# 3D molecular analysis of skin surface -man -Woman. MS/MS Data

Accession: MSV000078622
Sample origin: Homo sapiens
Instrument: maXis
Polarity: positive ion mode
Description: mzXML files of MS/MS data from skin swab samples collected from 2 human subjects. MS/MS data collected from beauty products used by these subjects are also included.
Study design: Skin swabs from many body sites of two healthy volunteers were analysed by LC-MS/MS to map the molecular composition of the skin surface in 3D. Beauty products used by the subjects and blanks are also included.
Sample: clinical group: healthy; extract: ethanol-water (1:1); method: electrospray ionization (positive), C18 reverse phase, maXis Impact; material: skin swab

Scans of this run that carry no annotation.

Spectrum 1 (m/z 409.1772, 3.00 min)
409.1777	100
390.7035	26
278.1516	20
239.1155	19
316.0555	19
407.2171	18
120.0926	18
295.2155	18
223.1797	17
180.0044	17

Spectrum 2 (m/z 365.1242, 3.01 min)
290.0708	100
158.0542	98
246.8155	96
263.1399	96
181.0313	93
190.0945	83
197.1203	72
233.0847	63
192.9537	59
314.1159	43

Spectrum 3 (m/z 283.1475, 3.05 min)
283.1493	100
281.1325	62
259.0271	24
251.0791	21
173.1522	21
167.0341	20
270.0624	20
100.0463	20
158.1246	20
207.1371	19

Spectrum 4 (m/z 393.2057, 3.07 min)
393.2101	100
380.0067	39
231.1565	34
369.1478	34
267.1202	32
299.6890	31
119.0503	31
209.0897	30
136.0506	29
110.0747	28

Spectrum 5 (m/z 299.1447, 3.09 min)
297.1620	100
266.0770	74
279.1311	74
145.0635	67
193.1393	60
159.0872	59
264.1326	57
280.2307	57
206.1415	55
290.0850	53

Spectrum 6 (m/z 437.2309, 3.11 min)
437.2319	100
430.7145	60
435.4865	60
435.2175	58
167.1140	56
434.9631	53
249.0883	52
153.0453	50
308.1344	50
281.1312	50

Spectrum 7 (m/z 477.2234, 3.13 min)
152.0423	100
279.1256	93
312.1477	91
475.2484	91
261.1521	88
295.1888	88
468.0513	85
131.0571	81
156.0814	81
235.9930	79

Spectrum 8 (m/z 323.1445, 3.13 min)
323.1454	100
192.1071	63
289.2245	45
307.1038	43
271.0381	41
321.1254	40
269.0821	39
277.0975	37
228.1343	34
182.9730	33

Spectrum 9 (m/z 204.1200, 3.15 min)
158.1179	100
158.1421	28
165.8530	24
115.0623	22
135.0356	17
143.0020	15
161.0968	13
174.8615	11
184.0623	11
186.1040	10

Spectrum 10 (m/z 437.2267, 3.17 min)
228.1791	100
127.0055	98
353.0700	93
404.4988	90
229.0368	82
414.1915	80
169.0128	75
129.0323	72
171.0658	72
302.1504	69

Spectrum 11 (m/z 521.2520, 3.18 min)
521.2479	100
219.0997	50
129.9065	48
163.0731	42
364.1168	41
173.1285	37
271.1066	36
210.1586	36
306.1805	36
395.9341	36

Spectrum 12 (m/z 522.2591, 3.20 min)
517.8333	100
519.1340	95
522.2584	94
153.0377	91
420.2245	91
489.4894	91
510.6882	83
286.0982	77
308.1180	77
219.0953	75
